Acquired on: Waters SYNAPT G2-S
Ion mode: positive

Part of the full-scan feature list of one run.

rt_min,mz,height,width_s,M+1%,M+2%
3.44,271.099,1.4e3,20,-,-
3.44,314.101,1.4e3,32,-,-
3.50,407.203,1.6e3,20,-,-
3.50,303.123,1.1e3,42,-,-
3.50,225.043,9.8e2,15,-,-
3.50,151.113,8.7e2,37,-,-
3.58,309.168,1.8e3,24,-,-
3.58,195.101,1.2e3,37,-,-
3.64,259.097,1.3e3,32,-,-
3.64,401.140,1.1e3,33,-,-
3.64,222.959,6.0e2,85,-,-
3.64,138.055,5.2e2,48,-,-
3.72,363.143,3.0e3,17,-,-
3.72,167.107,2.8e3,21,-,-
3.72,146.061,2.4e3,13,-,-
3.72,159.117,2.3e3,28,-,-
3.72,477.137,1.8e3,17,-,-
3.72,229.082,1.3e3,37,-,-
3.72,405.114,1.2e3,24,-,-
3.72,235.091,7.2e2,24,-,-
3.72,281.101,4.6e2,24,-,-
3.78,413.214,1.6e3,12,-,-
3.78,130.967,1.6e3,191,-,-
3.78,322.164,7.5e2,24,-,-
3.78,161.133,4.3e2,25,-,-
3.86,425.141,2.6e3,44,-,-
3.86,481.131,1.8e3,15,-,-
3.86,199.181,1.2e3,53,-,-
3.86,286.109,7.3e2,20,-,-
3.86,443.154,6.6e2,41,-,-
3.86,303.074,5.2e2,32,-,-
3.86,205.052,4.3e2,20,-,-
3.86,193.918,3.5e2,24,-,-
3.91,245.115,2.8e3,28,-,-
3.91,185.116,2.3e3,25,-,-
3.91,205.123,1.8e3,33,-,-
3.91,423.127,1.7e3,44,26,-
3.91,474.202,1.2e3,32,-,-
3.91,410.150,8.2e2,35,-,-
3.91,101.941,5.0e2,154,-,-
